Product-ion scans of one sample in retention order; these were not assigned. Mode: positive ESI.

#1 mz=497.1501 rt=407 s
strong (>30%): 317.0774 335.0875
medium (5-30%): 318.0797 319.0764 336.0917 346.1020 374.0973
weak (<5%): 337.0858 347.1039 375.0988 392.1071

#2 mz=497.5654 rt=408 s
strong (>30%): 317.0770
medium (5-30%): 318.0793 319.0736 335.0876 336.0893 346.1027 374.0973
weak (<5%): 337.0843 347.1037 392.1090

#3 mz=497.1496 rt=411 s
strong (>30%): 317.0766 333.0705 335.0874
medium (5-30%): 246.7766 281.1483 311.2564 318.0793 319.0713 320.0768 334.0772 336.0890 346.1050 374.0991 376.0925

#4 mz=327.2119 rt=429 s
strong (>30%): 291.0619
medium (5-30%): 208.9839 209.9897 223.0002 234.9973 249.0150 292.0650 293.0596 309.0734 310.0745 311.0674
weak (<5%): 221.0180 236.0071 237.0142

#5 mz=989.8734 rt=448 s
strong (>30%): 171.1376 189.1483 239.0917 253.1063 271.1168 281.1744 307.1381 349.2211
medium (5-30%): 172.1410 257.1024 272.1212 289.1275 335.2037 350.2246

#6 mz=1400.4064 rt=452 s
strong (>30%): 271.1168 321.1539
medium (5-30%): 253.1057 289.1268 307.1385 321.1908 322.1562 322.1941 431.1906 439.1794 453.1967 467.2109 481.2252 481.2635

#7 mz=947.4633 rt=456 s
strong (>30%): 253.1058 271.1173 289.1284 307.1376 321.1527
medium (5-30%): 161.0805 239.0927 245.1017 254.1094 257.1008 272.1190 321.1904 322.1571 431.1891

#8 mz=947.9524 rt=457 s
strong (>30%): 253.1067 271.1161 307.1381 321.1534 321.1902
medium (5-30%): 239.0914 245.1013 253.1432 257.1024 272.1207 289.1275 308.1424 322.1578 431.1898

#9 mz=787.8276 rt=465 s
strong (>30%): 271.1174 321.1541 439.1799
medium (5-30%): 239.0906 245.1018 253.1085 257.1012 289.1268 307.1384 321.1904 322.1565 322.1933 431.1894 467.2108

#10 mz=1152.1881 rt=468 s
strong (>30%): 321.1537 323.1324
medium (5-30%): 161.0804 171.1373 189.1489 253.1062 271.1172 281.1741 289.1271 322.1569 324.1368 349.2216 483.2055 484.2093

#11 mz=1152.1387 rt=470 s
strong (>30%): 321.1530 323.1326
medium (5-30%): 171.1377 189.1496 271.1169 289.1280 303.1429 322.1572 324.1358 349.2227 483.2038 801.4106 933.4523 1107.5421

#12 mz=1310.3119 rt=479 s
strong (>30%): 253.1066 271.1171 307.1379 321.1534 335.2051 349.2210 431.1891 453.1956
medium (5-30%): 171.1385 189.1480 257.1016 289.1278 417.1745 467.2100

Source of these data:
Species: Sorangium cellulosum
Acquired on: maXis 4G
Study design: Method development for SPL-MS2, a data acquisition approach for LC-MS2 of myxobacterial extracts, compared with standard auto-MS2. Two Sorangium cellulosum strains were grown in several media, and extracts pooled from three biological replicates were measured in technical triplicate, together with medium blanks.
Preparation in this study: Culture extracts (pools of three biological replicates) and medium blank extracts; LC-MS on maXis 4G qTOF, auto-MS2 versus SPL-MS2 acquisition.
Sample: strain: So ce38; extract: culture extract; medium: H medium; method: SPL-MS2
Dataset: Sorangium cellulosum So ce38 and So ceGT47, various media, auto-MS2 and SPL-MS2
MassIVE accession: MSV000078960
